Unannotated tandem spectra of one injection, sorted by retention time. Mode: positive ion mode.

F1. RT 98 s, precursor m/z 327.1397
above 30% of base peak: 58.083; 91.073; 95.110; 195.091; 241.129
10-30%: 79.068; 144.063; 177.076; 259.115; 266.166

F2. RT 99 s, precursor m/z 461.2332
above 30% of base peak: 461.230
below 10%: 154.075; 258.113; 302.132; 325.146; 350.106; 357.175; 373.130; 431.992; 445.252

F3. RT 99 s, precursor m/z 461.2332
above 30% of base peak: 461.230
10-30%: 273.083
below 10%: 59.041; 234.058; 241.048; 243.057; 319.177; 376.103; 383.223; 427.283

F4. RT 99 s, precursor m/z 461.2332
above 30% of base peak: 57.026; 131.109; 187.046; 268.079; 274.098; 285.982; 301.125; 323.074; 323.163; 371.156

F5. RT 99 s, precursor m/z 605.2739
above 30% of base peak: 605.273
below 10%: 140.058; 355.174; 359.130; 361.119; 387.151; 442.200; 473.185; 474.242; 580.242

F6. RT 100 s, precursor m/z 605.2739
above 30% of base peak: 269.131; 273.087; 355.168; 359.122; 360.120; 387.155; 473.189; 474.194; 605.267
10-30%: 502.214

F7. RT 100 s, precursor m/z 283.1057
above 30% of base peak: 167.050; 205.066; 222.068
10-30%: 79.046; 91.049; 168.060; 169.065; 193.070; 196.029; 223.077

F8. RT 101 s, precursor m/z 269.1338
above 30% of base peak: 269.132
below 10%: 70.061; 113.043; 129.058; 131.045; 137.038; 142.156; 155.065; 230.108; 253.162

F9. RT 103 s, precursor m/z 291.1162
above 30% of base peak: 149.017; 205.078
10-30%: 291.113
below 10%: 62.978; 206.080

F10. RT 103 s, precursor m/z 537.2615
above 30% of base peak: 205.078
10-30%: 149.016; 206.082
below 10%: 62.979; 104.988

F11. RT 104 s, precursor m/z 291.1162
above 30% of base peak: 205.078
10-30%: 206.083; 291.118
below 10%: 104.988; 149.015

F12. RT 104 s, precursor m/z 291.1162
above 30% of base peak: 62.979
10-30%: 69.068; 79.049; 95.080; 107.084; 147.059
below 10%: 87.041; 108.052; 174.091; 187.142

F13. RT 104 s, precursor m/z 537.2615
above 30% of base peak: 291.115
10-30%: 292.120; 537.257
below 10%: 205.082

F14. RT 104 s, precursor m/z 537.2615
above 30% of base peak: 205.079
10-30%: 62.979; 149.015; 206.077
below 10%: 104.989; 223.070

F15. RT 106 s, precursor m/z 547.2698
above 30% of base peak: 62.975; 163.027; 205.073; 273.088; 297.164; 387.161; 415.185; 547.267
10-30%: 179.044; 301.115

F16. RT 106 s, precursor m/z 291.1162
above 30% of base peak: 205.073
10-30%: 88.044; 96.060; 121.095; 175.053; 177.049; 214.087; 250.108; 275.112; 275.151

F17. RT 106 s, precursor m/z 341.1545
above 30% of base peak: 195.056; 255.113; 341.154
10-30%: 57.065; 81.066; 95.083; 179.099; 224.070; 256.120; 330.064

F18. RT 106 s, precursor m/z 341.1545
above 30% of base peak: 55.051; 57.065; 83.078; 95.045; 95.079; 96.039; 105.066; 146.040; 182.096; 273.155

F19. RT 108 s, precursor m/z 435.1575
above 30% of base peak: 70.055; 83.075; 104.983; 130.998; 149.007; 177.042; 231.116; 267.081; 291.099; 393.114

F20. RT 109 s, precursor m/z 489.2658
above 30% of base peak: 329.147; 357.181
10-30%: 183.085; 187.049; 358.183; 489.262
below 10%: 86.993; 169.036; 325.199; 330.155

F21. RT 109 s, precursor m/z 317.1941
above 30% of base peak: 55.010; 55.047
10-30%: 56.048; 69.025; 69.061; 73.018; 83.039; 83.075
below 10%: 57.024; 81.025

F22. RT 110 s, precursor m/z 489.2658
above 30% of base peak: 329.144; 357.177
10-30%: 358.183
below 10%: 85.014; 155.053; 267.127; 301.109; 330.147; 359.177; 359.201

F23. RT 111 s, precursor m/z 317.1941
above 30% of base peak: 55.007; 55.043; 69.058; 73.017
10-30%: 61.018; 69.022; 79.043; 83.072; 85.015; 93.057

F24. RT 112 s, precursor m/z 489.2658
above 30% of base peak: 489.262
10-30%: 357.180
below 10%: 131.070; 301.114; 327.187; 329.139; 358.176; 447.199; 448.237; 454.253

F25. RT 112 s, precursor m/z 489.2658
above 30% of base peak: 329.146; 357.178
10-30%: 255.009; 358.192; 371.146
below 10%: 194.114; 279.102; 301.110; 325.199; 391.210

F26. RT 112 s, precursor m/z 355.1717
above 30% of base peak: 241.095
10-30%: 155.058; 223.084; 251.116; 269.124
below 10%: 109.016; 127.026; 224.082; 242.101; 252.115

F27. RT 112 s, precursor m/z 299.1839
above 30% of base peak: 69.025; 83.075; 115.064; 129.043; 153.118
10-30%: 69.060; 83.040; 135.103; 154.116; 255.169

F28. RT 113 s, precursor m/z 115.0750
above 30% of base peak: 55.057; 69.068
10-30%: 70.064
below 10%: 56.024; 67.053

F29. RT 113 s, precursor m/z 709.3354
above 30% of base peak: 149.017; 205.078; 291.116; 377.151
10-30%: 177.048; 292.119; 378.154
below 10%: 178.049; 206.079; 263.086

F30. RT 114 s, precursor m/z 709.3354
above 30% of base peak: 377.154; 709.338
10-30%: 378.159

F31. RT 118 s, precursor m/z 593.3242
above 30% of base peak: 319.145; 593.324
10-30%: 320.150
below 10%: 205.078

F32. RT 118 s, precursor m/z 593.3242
above 30% of base peak: 205.077; 319.145
10-30%: 320.150
below 10%: 149.013; 177.044; 206.080

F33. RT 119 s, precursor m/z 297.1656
above 30% of base peak: 55.013; 57.068; 129.053; 155.066; 183.094
10-30%: 127.031; 138.058; 184.095; 212.113; 253.182

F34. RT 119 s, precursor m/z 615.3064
above 30% of base peak: 205.076; 319.145; 615.307
10-30%: 149.013; 320.147; 445.175; 501.235
below 10%: 177.043; 387.166; 446.173

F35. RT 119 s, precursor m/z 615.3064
above 30% of base peak: 149.014; 205.077
10-30%: 177.045
below 10%: 62.978; 104.989; 206.079; 319.143

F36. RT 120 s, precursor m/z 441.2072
above 30% of base peak: 69.031; 195.060; 223.093; 269.138
10-30%: 83.070; 127.035; 251.118; 275.048; 308.221; 328.135

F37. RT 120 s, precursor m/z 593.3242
above 30% of base peak: 319.148; 320.154
10-30%: 593.324
below 10%: 205.079; 297.161; 381.138

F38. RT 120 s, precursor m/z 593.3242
above 30% of base peak: 319.149
10-30%: 149.017; 205.079; 320.147
below 10%: 150.019; 226.118; 233.108; 321.165; 468.226

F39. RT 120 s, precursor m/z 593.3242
above 30% of base peak: 149.017; 205.079; 233.111
10-30%: 62.981; 104.991; 150.019; 154.076; 167.017; 206.082; 234.117

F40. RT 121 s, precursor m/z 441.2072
above 30% of base peak: 441.206
10-30%: 355.171
below 10%: 183.102; 195.063; 241.107; 269.136; 270.132; 281.095; 337.159; 356.173

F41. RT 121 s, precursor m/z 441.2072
above 30% of base peak: 55.052; 69.032; 195.059; 235.106; 269.141; 282.094; 322.154
10-30%: 81.068; 270.133; 355.182

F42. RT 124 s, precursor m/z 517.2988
above 30% of base peak: 357.189; 517.296
10-30%: 358.196
below 10%: 69.069; 183.100; 359.200; 475.274

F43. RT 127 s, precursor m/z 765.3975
above 30% of base peak: 405.182; 765.399
10-30%: 406.186
below 10%: 383.198; 407.184

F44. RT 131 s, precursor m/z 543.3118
above 30% of base peak: 543.313
10-30%: 527.426
below 10%: 335.251; 445.224; 445.396; 509.411; 528.431; 529.427; 541.132; 541.670

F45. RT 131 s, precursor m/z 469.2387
above 30% of base peak: 127.036; 137.056; 223.091; 224.094; 241.101; 251.123; 269.132
10-30%: 270.143; 337.164; 383.202

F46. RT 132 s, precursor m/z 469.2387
above 30% of base peak: 469.241
10-30%: 269.134
below 10%: 223.093; 251.121; 309.129; 337.155; 355.172; 365.188; 383.202; 384.209

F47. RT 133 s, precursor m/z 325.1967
above 30% of base peak: 155.065; 325.201
10-30%: 55.017; 83.047; 83.083; 183.098
below 10%: 97.062; 111.039; 129.052; 130.056

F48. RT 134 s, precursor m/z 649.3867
above 30% of base peak: 347.181; 649.391
10-30%: 177.049; 348.183; 349.184

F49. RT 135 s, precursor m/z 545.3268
above 30% of base peak: 357.185; 385.211; 545.330
10-30%: 69.030; 358.190; 386.217
below 10%: 69.070; 184.099; 211.144; 360.185

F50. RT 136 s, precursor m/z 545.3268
above 30% of base peak: 545.328
below 10%: 149.126; 385.233; 418.183; 445.221

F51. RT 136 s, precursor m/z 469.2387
above 30% of base peak: 469.240
10-30%: 89.055
below 10%: 133.085; 229.217; 365.773; 383.196; 387.342; 452.282; 453.344; 462.823

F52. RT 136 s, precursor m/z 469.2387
above 30% of base peak: 469.238
10-30%: 89.061; 133.081; 151.117; 383.194
below 10%: 212.122; 241.106; 297.170; 310.128; 355.158

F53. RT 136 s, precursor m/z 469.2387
above 30% of base peak: 59.044; 69.065; 89.057; 95.082; 121.098; 166.080; 195.059; 243.098; 259.142; 269.128

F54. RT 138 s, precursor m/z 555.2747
above 30% of base peak: 195.060; 223.092; 269.136; 309.129; 383.199
10-30%: 270.135; 281.094; 297.160; 395.166; 555.279

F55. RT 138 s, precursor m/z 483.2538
above 30% of base peak: 483.255
below 10%: 127.034; 237.106; 283.149; 297.166; 323.145; 341.152; 351.176; 379.205; 397.219

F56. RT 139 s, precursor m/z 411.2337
above 30% of base peak: 411.236
10-30%: 251.125; 297.168; 325.199
below 10%: 183.101; 241.105; 252.130; 269.135; 298.170; 326.199

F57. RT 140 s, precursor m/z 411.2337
above 30% of base peak: 411.236
10-30%: 251.125; 325.199
below 10%: 125.097; 183.101; 223.093; 252.126; 297.174; 307.188; 326.202

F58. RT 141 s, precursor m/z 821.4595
above 30% of base peak: 433.220; 821.466
10-30%: 434.219
below 10%: 347.181

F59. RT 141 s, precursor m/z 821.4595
above 30% of base peak: 205.080; 233.109; 347.181; 433.216; 434.219
10-30%: 348.182
below 10%: 234.111; 273.099; 319.152; 437.240

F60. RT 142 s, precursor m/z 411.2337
above 30% of base peak: 411.235
10-30%: 394.283
below 10%: 91.056; 148.103; 221.180; 252.129; 253.118; 325.189; 325.208; 394.186

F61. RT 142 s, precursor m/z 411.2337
above 30% of base peak: 57.069; 91.055
10-30%: 365.331; 368.224

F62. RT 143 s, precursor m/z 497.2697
above 30% of base peak: 183.095; 223.092; 251.120; 297.169; 337.158
10-30%: 155.067; 166.094; 269.137; 298.173; 395.228

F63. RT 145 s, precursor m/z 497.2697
above 30% of base peak: 497.273
10-30%: 325.198
below 10%: 193.104; 195.061; 211.127; 251.120; 309.122; 337.163; 411.231; 412.234

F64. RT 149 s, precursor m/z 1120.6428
above 30% of base peak: 1120.648
below 10%: 103.020; 196.786; 504.297; 997.155

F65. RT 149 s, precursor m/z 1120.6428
above 30% of base peak: 1120.647
below 10%: 540.340; 710.397; 1007.566; 1020.541; 1091.467; 1116.269

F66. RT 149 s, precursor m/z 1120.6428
above 30% of base peak: 1120.651
below 10%: 140.065; 294.154; 536.284; 677.348; 679.362; 736.448; 761.474; 1007.553; 1008.591

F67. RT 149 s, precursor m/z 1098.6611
above 30% of base peak: 1098.662
below 10%: 312.155; 533.343; 696.430; 757.758; 844.468; 898.513; 1062.614; 1080.668; 1081.664

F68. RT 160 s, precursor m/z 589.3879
above 30% of base peak: 589.393
below 10%: 197.072; 222.118; 383.339; 454.101; 476.214; 482.259; 533.318; 574.406

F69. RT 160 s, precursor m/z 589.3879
above 30% of base peak: 589.390
below 10%: 86.095; 96.087; 97.063; 165.090; 235.104; 288.134; 335.254; 479.272; 535.292

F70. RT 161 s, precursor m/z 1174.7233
above 30% of base peak: 1174.716

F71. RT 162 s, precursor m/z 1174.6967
above 30% of base peak: 1174.703
below 10%: 334.161; 574.314; 649.348; 862.213; 1161.001; 1167.584; 1168.189

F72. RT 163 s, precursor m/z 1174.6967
above 30% of base peak: 1174.703
below 10%: 616.372; 1020.540; 1021.556; 1061.598; 1061.642; 1158.602; 1159.066; 1168.684; 1172.256

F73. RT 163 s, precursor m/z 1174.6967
above 30% of base peak: 1174.702
below 10%: 453.260; 490.295; 615.355; 679.383; 737.415; 865.449; 1061.585; 1062.603; 1077.290

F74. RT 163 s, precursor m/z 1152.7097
above 30% of base peak: 1152.705
10-30%: 621.379; 843.474; 1135.726
below 10%: 522.317; 532.328; 839.507; 869.529; 934.573; 1134.678

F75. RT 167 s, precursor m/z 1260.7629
above 30% of base peak: 1260.773
below 10%: 329.295; 1138.212; 1148.687; 1149.682; 1153.376; 1252.601; 1253.458; 1254.745; 1255.491

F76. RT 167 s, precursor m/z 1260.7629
above 30% of base peak: 1260.773
below 10%: 228.152; 501.883; 566.312; 679.346; 1035.582; 1148.671; 1149.675; 1150.002; 1253.948

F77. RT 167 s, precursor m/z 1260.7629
above 30% of base peak: 1148.681; 1260.771
10-30%: 1149.675
below 10%: 679.399; 796.828; 1036.596; 1120.248; 1132.634; 1150.183; 1150.684

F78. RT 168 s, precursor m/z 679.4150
above 30% of base peak: 679.417
below 10%: 323.795

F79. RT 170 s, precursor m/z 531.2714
above 30% of base peak: 119.085; 531.274
10-30%: 120.088; 133.063; 235.143; 243.096; 307.112; 411.171
below 10%: 161.091; 397.200

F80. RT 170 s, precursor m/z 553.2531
above 30% of base peak: 553.259
10-30%: 537.431
below 10%: 87.044; 89.055; 101.096; 177.104; 284.259; 302.210; 327.195; 345.302

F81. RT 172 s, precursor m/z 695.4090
above 30% of base peak: 695.412
below 10%: 136.037; 162.006; 371.229; 447.256; 527.290; 631.436; 679.169

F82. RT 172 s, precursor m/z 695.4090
above 30% of base peak: 695.405
below 10%: 133.083; 154.080; 164.003; 245.148; 365.079; 496.308; 531.239; 555.894; 663.425

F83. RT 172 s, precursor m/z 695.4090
above 30% of base peak: 695.411
10-30%: 64.975; 90.063; 141.160; 208.118; 235.213; 386.324; 391.205; 403.208
below 10%: 366.249

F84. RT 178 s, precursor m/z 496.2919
above 30% of base peak: 496.295
below 10%: 166.064

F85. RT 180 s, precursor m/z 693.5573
above 30% of base peak: 693.566
below 10%: 324.201; 413.286; 600.384; 690.298

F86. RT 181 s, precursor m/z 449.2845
above 30% of base peak: 449.288
below 10%: 411.162

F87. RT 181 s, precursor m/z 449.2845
above 30% of base peak: 449.287
10-30%: 99.085; 159.150
below 10%: 128.046; 185.122; 201.162; 307.186; 396.144

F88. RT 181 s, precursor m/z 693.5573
above 30% of base peak: 693.558
below 10%: 203.128; 311.307; 507.144; 678.692

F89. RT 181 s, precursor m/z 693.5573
above 30% of base peak: 693.564
below 10%: 158.126; 167.103; 235.184; 311.294; 374.270; 412.244; 543.363; 559.382; 571.329

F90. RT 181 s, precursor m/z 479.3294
above 30% of base peak: 479.332
10-30%: 201.179; 281.187; 463.396
below 10%: 81.070; 179.139; 235.103; 239.155; 289.245; 336.226

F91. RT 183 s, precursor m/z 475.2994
above 30% of base peak: 475.303
below 10%: 51.943; 183.169; 279.146; 356.098; 361.236; 419.247; 457.282; 473.024; 473.776

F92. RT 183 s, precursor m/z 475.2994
above 30% of base peak: 475.301
below 10%: 283.168; 305.170; 305.188; 306.109; 361.237; 362.224; 363.165; 457.363; 461.424

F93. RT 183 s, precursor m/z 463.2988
above 30% of base peak: 463.302
10-30%: 269.146; 427.254
below 10%: 436.328; 461.491

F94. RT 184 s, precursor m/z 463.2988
above 30% of base peak: 269.142; 463.305
10-30%: 149.011; 243.069; 329.245; 421.346
below 10%: 140.066; 303.174; 333.300; 383.264

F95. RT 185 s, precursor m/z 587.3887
above 30% of base peak: 587.393
below 10%: 97.066; 172.145; 258.181; 423.353; 476.724; 480.339; 487.482; 513.303

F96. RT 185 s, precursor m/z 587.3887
above 30% of base peak: 95.090; 311.307; 339.329; 372.284; 453.307; 562.356; 587.388
10-30%: 319.128; 415.317
below 10%: 389.228

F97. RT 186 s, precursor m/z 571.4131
above 30% of base peak: 55.015; 116.046; 135.116; 151.072; 197.079; 255.300; 260.103; 277.123; 388.222; 571.408

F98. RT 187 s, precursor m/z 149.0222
above 30% of base peak: 65.043; 93.035; 121.034
below 10%: 58.955

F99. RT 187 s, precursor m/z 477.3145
above 30% of base peak: 477.321
10-30%: 198.092
below 10%: 281.242; 284.182

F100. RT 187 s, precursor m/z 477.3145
above 30% of base peak: 70.066; 87.045; 243.248; 296.200; 367.216; 419.393; 467.061
10-30%: 325.290

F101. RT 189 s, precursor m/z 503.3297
above 30% of base peak: 503.333
10-30%: 129.051
below 10%: 127.073; 176.065; 281.046; 293.108; 490.047

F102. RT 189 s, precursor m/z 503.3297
above 30% of base peak: 503.333
10-30%: 119.084; 121.063; 129.050; 469.401
below 10%: 81.073; 107.072; 111.043; 312.121; 393.180

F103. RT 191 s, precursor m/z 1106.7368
above 30% of base peak: 1106.747
below 10%: 366.196; 624.278; 636.004; 692.384; 807.311; 846.215; 1036.530; 1062.710; 1063.871

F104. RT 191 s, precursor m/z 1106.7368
above 30% of base peak: 1106.743
below 10%: 214.133; 276.841; 319.048; 409.740; 464.264; 614.341; 699.545; 971.006; 1064.173

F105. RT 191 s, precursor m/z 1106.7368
above 30% of base peak: 1106.738
below 10%: 59.047; 133.092; 492.265; 688.378; 752.457; 828.571; 942.664; 959.676; 1100.450

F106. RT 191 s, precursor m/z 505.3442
above 30% of base peak: 505.349
below 10%: 71.085; 85.099; 110.101; 157.119; 166.050; 283.043; 335.229; 335.282; 436.343

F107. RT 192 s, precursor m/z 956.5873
above 30% of base peak: 956.583
below 10%: 179.106; 607.548

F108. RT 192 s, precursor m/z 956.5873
above 30% of base peak: 956.590
10-30%: 815.589; 920.604
below 10%: 304.155; 307.136; 658.512; 687.345; 816.426; 816.628; 950.536

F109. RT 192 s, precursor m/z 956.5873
above 30% of base peak: 956.586
10-30%: 81.029; 307.246; 631.378; 727.382
below 10%: 492.848; 496.193; 497.218; 685.550; 686.319

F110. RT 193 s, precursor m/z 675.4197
above 30% of base peak: 675.425
below 10%: 541.357

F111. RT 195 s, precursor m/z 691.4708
above 30% of base peak: 691.466
10-30%: 86.095
below 10%: 72.934; 435.228; 505.378; 534.380; 631.541; 646.407; 685.497; 687.393

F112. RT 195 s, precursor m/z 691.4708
above 30% of base peak: 691.464
10-30%: 87.044; 349.235; 435.229; 677.486
below 10%: 328.328; 334.093; 395.236; 436.246; 438.240

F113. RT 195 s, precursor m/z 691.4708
above 30% of base peak: 435.233; 436.233
10-30%: 99.077; 237.107; 307.218; 453.238; 631.486
below 10%: 165.141; 251.233; 648.420

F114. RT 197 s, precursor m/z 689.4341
above 30% of base peak: 689.434
10-30%: 470.802
below 10%: 171.041; 395.233; 435.233; 437.247; 453.187; 491.305; 584.300; 673.149

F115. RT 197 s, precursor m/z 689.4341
above 30% of base peak: 689.436
10-30%: 86.100; 119.083; 349.226; 390.253; 683.370
below 10%: 221.111; 265.970; 435.238; 493.347

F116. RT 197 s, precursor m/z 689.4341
above 30% of base peak: 137.133; 413.351; 435.229; 435.252; 457.757; 634.393; 689.431
10-30%: 83.082; 119.083; 239.230

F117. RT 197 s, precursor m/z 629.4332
above 30% of base peak: 629.440
below 10%: 59.049; 59.058; 214.151; 245.230; 253.094; 266.170; 317.170; 462.838; 599.384

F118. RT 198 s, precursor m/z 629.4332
above 30% of base peak: 629.438
below 10%: 59.049; 109.099; 276.979; 317.166; 325.267; 344.172; 391.253; 431.949; 575.497

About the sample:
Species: Antarctic bacteria
MS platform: Agilent QTOF
Project: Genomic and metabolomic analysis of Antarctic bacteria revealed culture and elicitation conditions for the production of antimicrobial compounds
